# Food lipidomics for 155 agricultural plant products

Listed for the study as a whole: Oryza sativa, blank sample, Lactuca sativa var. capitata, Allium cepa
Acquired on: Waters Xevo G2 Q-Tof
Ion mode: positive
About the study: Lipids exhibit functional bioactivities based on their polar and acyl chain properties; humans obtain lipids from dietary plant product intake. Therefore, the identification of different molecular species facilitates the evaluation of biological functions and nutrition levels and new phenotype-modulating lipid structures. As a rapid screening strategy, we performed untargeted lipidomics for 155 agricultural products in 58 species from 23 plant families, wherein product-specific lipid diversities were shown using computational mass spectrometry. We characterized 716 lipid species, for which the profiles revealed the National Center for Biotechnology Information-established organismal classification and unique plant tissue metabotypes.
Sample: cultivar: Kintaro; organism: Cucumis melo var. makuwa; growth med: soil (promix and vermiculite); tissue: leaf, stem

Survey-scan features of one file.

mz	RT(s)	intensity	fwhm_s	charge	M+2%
241.139	21	4.1e2	8	-	-
253.145	21	3.5e2	8	-	-
231.150	22	1.1e3	9	-	-
746.382	22	6.6e2	8	-	-
465.300	22	6.6e2	7	-	-
781.445	22	6.2e2	7	-	-
226.178	22	6.0e2	8	-	-
233.154	22	5.8e2	8	-	-
163.133	22	5.7e2	11	-	-
180.102	22	4.6e2	9	-	-
171.150	23	1.1e3	9	-	-
187.126	23	5.2e2	9	-	-
593.376	23	4.1e2	8	-	-
464.279	23	3.6e2	9	-	-
592.380	24	9.3e2	8	-	-
580.382	24	7.9e2	9	-	-
598.284	24	4.9e2	6	-	-
619.399	26	1.5e3	8	-	-
620.415	26	6.0e2	9	1	-
190.960	26	5.1e2	9	-	-
287.090	27	5.4e2	6	-	-
169.131	27	3.9e2	10	-	-
604.384	28	1.2e3	5	-	-
283.159	28	1.0e3	7	-	-
482.298	29	1.4e3	6	-	-
591.365	29	6.5e2	8	-	-
228.191	29	6.1e2	7	-	-
646.396	29	5.4e2	9	-	-
213.103	29	5.3e2	8	-	-
149.024	29	4.3e2	11	-	-
581.310	29	6.3e2	6	-	-
590.376	30	1.2e3	5	-	-
309.206	31	3.6e2	3	-	-
199.133	32	1.1e3	8	-	-
147.933	33	6.0e2	6	-	-
155.973	33	4.9e2	6	-	-
362.081	33	5.9e2	6	-	-
199.128	33	3.9e2	1	-	-
279.093	34	3.4e2	2	-	-
170.129	34	7.4e2	16	-	-
188.953	34	7.2e2	3	-	-
283.183	34	5.0e2	4	-	-
233.153	34	4.0e2	2	-	-
204.137	34	3.4e2	10	-	-
249.207	34	1.3e3	4	-	-
249.148	34	5.0e2	3	-	-
183.147	34	3.3e2	6	-	-
197.002	35	4.0e2	26	-	-
149.931	36	8.0e2	12	-	-
250.202	36	3.6e2	5	-	-
147.931	37	6.1e2	5	-	-
217.106	38	3.8e2	5	-	-
172.168	38	3.5e2	4	-	-
185.107	39	1.1e3	8	1	-
190.959	40	4.8e2	13	-	-
275.196	40	3.8e2	6	-	-
113.072	41	3.5e2	6	-	-
184.100	41	7.2e2	8	-	-
144.983	41	6.5e2	2	-	-
171.152	41	4.2e2	4	-	-
188.963	42	4.5e2	4	-	-
343.220	42	4.1e2	2	-	-
171.147	43	6.2e2	3	-	-
170.127	43	4.7e2	2	-	-
288.289	44	1.0e3	7	-	-
213.184	44	3.6e2	1	-	-
181.122	45	8.2e2	9	-	-
213.149	45	1.6e3	8	-	-
219.162	45	8.9e2	3	-	-
228.069	46	7.0e2	4	-	-
169.131	46	3.4e2	4	-	-
203.035	46	5.5e2	10	-	-
283.178	47	8.1e2	3	-	-
211.127	47	3.7e2	2	-	-
270.203	48	1.5e3	9	-	-
147.931	48	9.3e2	6	-	-
213.185	48	3.5e2	7	-	-
219.157	49	6.5e2	6	-	-
334.302	49	3.6e2	6	-	-
155.972	49	3.5e2	4	-	-
149.025	50	4.4e2	5	-	-
228.070	51	5.5e2	4	-	-
197.001	52	4.4e2	6	-	-
169.137	53	3.6e2	4	-	-
283.210	54	4.6e2	2	-	-
293.211	54	1.3e3	3	-	-
169.129	54	4.3e2	3	-	-
197.005	54	4.3e2	5	-	-
170.132	54	5.6e2	2	-	-
288.292	55	9.9e2	5	-	-
144.981	55	4.3e2	2	-	-
153.129	55	4.1e2	5	-	-
171.151	55	6.7e2	9	-	-
275.202	55	3.6e2	3	-	-
181.123	55	1.0e3	8	-	-
190.958	55	5.8e2	6	-	-
170.129	55	5.8e2	4	-	-
269.195	56	4.9e2	2	-	-
207.158	56	4.1e2	1	-	-
111.092	56	3.9e2	6	-	-
325.235	56	6.7e2	7	-	-
188.959	57	6.5e2	7	-	-
144.986	57	4.1e2	2	-	-
299.174	57	1.2e3	4	-	-
149.932	58	1.0e3	14	-	-
228.174	58	4.2e2	3	-	-
139.123	58	3.8e2	2	-	-
436.297	59	3.6e2	6	-	-
277.184	61	5.3e2	4	-	-
391.278	61	4.5e2	2	-	-
300.180	61	3.8e2	4	-	-
454.331	61	8.3e2	3	-	-
221.119	61	6.9e2	5	-	-
220.169	61	5.3e2	8	-	-
181.126	61	3.8e2	3	-	-
149.022	62	7.7e2	3	-	-
190.962	62	5.2e2	6	-	-
170.131	63	4.8e2	4	-	-
688.496	63	3.8e2	4	-	-
207.160	64	4.4e2	3	-	-
199.175	64	4.3e2	2	-	-
129.102	64	3.6e2	2	-	-
147.933	65	1.2e3	3	-	-
128.107	65	4.4e2	5	-	-
171.155	65	6.5e2	2	-	-
197.002	66	4.3e2	4	-	-
144.983	67	4.3e2	7	-	-
155.977	67	3.7e2	8	-	-
146.984	67	3.6e2	2	-	-
170.132	67	7.2e2	4	-	-
309.222	68	5.8e2	2	-	-
190.956	68	9.8e2	2	-	-
149.028	68	4.0e2	2	-	-
182.987	68	4.5e2	2	-	-
347.254	68	3.9e2	3	-	-
296.223	68	3.3e2	3	-	-
139.116	68	3.6e2	1	-	-
181.128	68	3.5e2	2	-	-
188.961	69	8.6e2	5	-	-
171.151	69	1.6e3	4	-	-
288.252	69	7.2e2	6	-	-
267.194	69	4.5e2	1	-	-
327.231	69	3.4e2	5	-	-
169.130	69	4.4e2	1	-	-
599.410	69	1.1e3	5	-	-
347.244	70	4.8e2	4	-	-
297.195	70	1.3e3	8	1	-
391.258	70	3.9e2	5	-	-
309.232	70	3.5e2	2	-	-
618.428	70	4.4e2	1	-	-
139.120	70	3.8e2	1	-	-
601.429	71	4.1e2	2	-	-
111.097	71	4.1e2	2	-	-
600.418	71	3.6e2	4	-	-
391.270	72	6.1e2	2	-	-
277.218	72	1.1e3	4	-	-
170.128	72	5.7e2	4	-	-
316.318	72	4.3e2	2	-	-
213.187	72	4.1e2	3	-	-
190.961	72	5.0e2	3	-	-
391.276	72	3.6e2	4	-	-
183.143	72	3.5e2	1	-	-
114.092	73	3.3e2	2	-	-
309.223	74	5.7e2	2	-	-
373.249	74	3.9e2	2	-	-
171.150	75	8.6e2	10	-	-
155.112	75	4.5e2	2	-	-
197.119	75	4.2e2	2	-	-
147.937	76	6.0e2	5	-	-
354.173	76	4.5e2	3	-	-
207.051	76	8.3e2	5	-	-
200.199	76	4.8e2	4	-	-
227.199	77	5.1e2	2	-	-
171.106	77	3.7e2	4	-	-
326.145	77	1.3e3	4	-	-
331.101	77	9.6e2	5	-	-
190.956	77	8.0e2	5	-	-
147.929	77	7.4e2	4	-	-
368.191	77	5.4e2	3	-	-
170.132	77	5.0e2	6	-	-
295.109	77	5.0e2	4	-	-
317.290	78	1.1e3	6	-	-
354.178	78	4.0e2	3	-	-
205.087	79	1.6e3	5	-	-
182.984	79	4.0e2	2	-	-
331.094	79	5.3e2	3	-	-
300.989	79	5.1e2	1	-	-
383.259	79	7.5e2	4	-	-
267.176	79	6.8e2	4	-	-
169.135	79	4.6e2	9	-	-
183.147	79	3.6e2	5	-	-
129.105	80	3.6e2	1	-	-
280.162	80	4.7e2	5	-	-
167.033	80	3.6e2	2	-	-
599.404	81	9.5e2	3	-	-
144.982	81	4.5e2	6	-	-
265.143	81	3.8e2	2	-	-
213.186	81	3.3e2	3	-	-
383.254	81	6.3e2	2	-	-
209.079	81	5.6e2	2	-	-
476.270	81	4.9e2	2	-	-
191.066	81	3.7e2	2	-	-
282.170	82	7.1e2	4	-	-
199.163	82	4.9e2	3	-	-
170.129	83	7.9e2	5	-	-
476.280	83	4.8e2	3	-	-
128.112	83	3.3e2	3	-	-
519.324	83	1.0e3	8	1	-
128.106	83	4.7e2	3	-	-
599.416	83	5.8e2	2	-	-
129.104	83	3.7e2	2	-	-
749.329	83	6.2e2	3	-	-
602.430	83	5.0e2	4	-	-
114.093	83	4.5e2	2	-	-
749.852	83	3.6e2	4	-	-
601.418	84	8.8e2	3	-	-
199.171	84	6.8e2	3	-	-
599.408	84	6.5e2	2	-	-
190.960	84	6.3e2	13	-	-
619.419	85	4.5e2	2	-	-
618.426	85	6.9e2	3	-	-
618.413	85	4.6e2	3	-	-
147.933	86	8.2e2	11	-	-
213.186	86	3.7e2	4	-	-
519.328	87	1.2e3	4	1	-
279.161	87	5.5e2	2	-	-
169.136	87	4.7e2	2	-	-
197.000	87	4.6e2	1	-	-
599.397	87	5.8e2	7	-	-
227.203	87	3.5e2	7	-	-
255.234	87	4.5e2	2	-	-
207.160	87	4.2e2	2	-	-
854.584	87	3.7e2	2	-	-
149.027	87	3.6e2	4	-	-
147.929	88	5.2e2	3	-	-
199.165	88	4.9e2	2	-	-
170.130	88	5.1e2	2	-	-
185.156	88	3.9e2	3	-	-
619.427	88	4.7e2	3	-	-
301.214	89	4.0e2	3	-	-
169.128	89	4.4e2	4	-	-
170.134	89	3.9e2	1	-	-
129.105	89	3.3e2	2	-	-
125.109	90	5.0e2	2	-	-
199.168	90	5.5e2	1	-	-
169.133	90	4.8e2	5	-	-
213.186	90	3.9e2	4	-	-
277.220	91	7.0e2	5	-	-
295.230	91	3.6e2	2	-	-
170.129	91	5.5e2	3	-	-
144.985	92	4.4e2	2	-	-
227.198	92	3.4e2	4	-	-
602.442	92	3.9e2	3	-	-
391.263	92	3.8e2	4	-	-
532.345	92	8.6e2	4	-	-
128.108	92	4.4e2	4	-	-
171.149	92	9.6e2	5	-	-
584.423	92	4.8e2	2	-	-
207.160	92	4.3e2	3	-	-
537.311	92	4.1e2	2	-	-
688.481	92	3.8e2	3	-	-
353.268	93	9.9e2	3	-	-
599.405	93	4.6e2	1	-	-
585.431	93	4.0e2	2	-	-
221.154	93	3.4e2	2	-	-
188.959	94	7.6e2	15	-	-
169.137	94	5.7e2	6	-	-
383.255	94	4.3e2	4	-	-
332.965	94	3.4e2	2	-	-
905.512	95	8.8e2	4	-	-
904.525	95	6.1e2	3	1	-
1041.073	95	3.4e2	4	-	-
169.128	95	3.3e2	4	-	-
149.024	95	6.0e2	13	-	-
1382.752	95	4.4e2	2	-	-
584.415	95	1.4e3	9	-	-
1040.831	96	3.4e2	3	-	-
409.280	96	9.1e2	1	-	-
1383.093	96	3.6e2	2	-	-
301.214	97	6.6e2	3	-	-
147.933	97	9.1e2	6	-	-
585.437	97	3.5e2	2	-	-
521.341	97	8.8e2	2	-	-
1036.818	97	1.2e3	4	-	-
169.133	97	5.7e2	3	-	-
905.540	97	3.9e2	3	-	-
353.268	98	9.5e2	4	-	-
904.512	98	7.8e2	4	-	-
261.222	98	4.5e2	2	-	-
1382.438	98	3.8e2	3	-	-
310.241	98	3.7e2	1	-	-
125.108	98	4.5e2	1	-	-
197.004	98	4.3e2	1	-	-
546.387	98	3.6e2	2	-	-
170.125	98	5.7e2	1	-	-
190.959	98	8.1e2	7	-	-
171.152	98	6.5e2	5	-	-
478.294	98	4.9e2	2	-	-
354.271	98	3.9e2	1	-	-
279.165	98	3.9e2	2	-	-
302.219	98	3.5e2	3	-	-
602.417	99	5.7e2	3	-	-
111.090	99	5.5e2	1	-	-
537.308	99	5.5e2	2	-	-
128.109	99	5.1e2	5	-	-
207.161	99	3.4e2	3	-	-
902.509	99	6.4e2	3	-	-
619.428	99	5.4e2	1	-	-
904.527	99	5.2e2	2	-	-
585.413	99	4.8e2	2	-	-
521.323	99	4.8e2	1	-	-
284.331	100	4.1e2	4	-	-
403.235	100	1.0e3	4	-	-
329.156	100	6.8e2	2	-	-
190.954	100	4.1e2	3	-	-
634.438	100	3.6e2	2	-	-
920.509	100	4.8e2	1	-	-
664.457	100	4.3e2	2	-	-
209.157	100	5.4e2	2	-	-
478.287	100	4.8e2	3	-	-
599.413	100	3.9e2	2	-	-
181.124	101	5.6e2	3	-	-
903.514	101	3.8e2	2	-	-
885.508	101	9.6e2	4	-	-
885.250	101	8.7e2	4	-	-
213.186	101	5.3e2	1	-	-
617.413	101	4.0e2	3	-	-
227.200	101	6.8e2	2	-	-
295.204	101	5.6e2	2	-	-
776.486	101	4.0e2	2	-	-
688.524	101	3.9e2	2	-	-
344.313	101	3.4e2	2	-	-
171.151	102	6.7e2	2	-	-
188.957	102	4.4e2	2	-	-
885.266	102	8.3e2	3	-	-
601.423	102	1.6e3	6	-	-
1181.011	102	6.8e2	1	-	-
169.135	102	6.2e2	3	-	-
1179.684	102	3.7e2	3	3	-
521.345	103	1.3e3	4	1	-
199.171	103	6.9e2	9	-	-
688.502	103	4.1e2	1	-	-
344.322	103	3.5e2	2	-	-
885.754	103	8.9e2	3	-	-
1180.674	103	6.0e2	4	-	-
181.126	103	4.7e2	3	-	-
1036.314	103	4.0e2	2	-	-
241.213	103	3.8e2	2	-	-
147.930	103	9.1e2	2	-	-
171.148	103	8.7e2	3	-	-
688.514	103	5.1e2	2	-	-
302.305	104	1.5e3	4	-	-
674.438	104	1.1e3	4	-	-
228.235	104	7.9e2	3	-	-
776.458	104	4.8e2	3	-	-
1033.080	105	1.1e3	2	-	-
585.424	105	8.7e2	1	-	-
391.266	105	5.8e2	3	-	-
478.292	105	3.9e2	4	-	-
129.104	105	3.9e2	11	-	-
190.959	105	7.8e2	8	-	-
538.359	105	3.6e2	2	-	-
902.494	105	3.9e2	2	-	-
171.142	105	4.7e2	5	-	-
1377.757	105	4.3e2	3	-	-
763.418	105	3.6e2	1	-	-
227.201	105	3.5e2	2	-	-
602.425	106	1.2e3	6	-	-
1033.816	106	1.2e3	4	-	-
1034.336	106	6.1e2	3	-	-
1377.442	106	4.0e2	2	-	-
128.112	106	3.6e2	3	-	-
1032.824	106	9.6e2	2	-	-
326.380	106	9.5e2	4	-	-
617.422	106	4.6e2	5	-	-
1036.820	106	3.8e2	2	-	-
538.338	106	3.8e2	3	-	-
1034.061	106	1.1e3	2	-	-
885.497	106	5.2e2	2	-	-
600.443	106	4.1e2	3	-	-
213.181	106	3.8e2	3	-	-
556.441	106	7.6e2	2	-	-
188.961	106	7.1e2	7	-	-
1180.012	106	4.2e2	2	-	-
617.433	106	4.0e2	2	-	-
340.395	107	5.4e2	1	-	-
171.150	107	6.9e2	6	-	-
226.163	107	6.0e2	3	-	-
1032.816	107	7.8e2	3	-	-
688.492	107	4.5e2	7	-	-
747.441	108	1.4e3	2	-	-
602.434	108	1.2e3	1	-	-
784.471	108	8.9e2	3	-	-
785.489	108	5.3e2	2	1	-
690.512	108	4.0e2	4	-	-
128.109	108	3.6e2	6	-	-
174.122	108	3.5e2	4	-	-
367.263	108	7.9e2	4	-	-
599.414	108	5.2e2	4	-	-
629.462	108	4.8e2	2	-	-
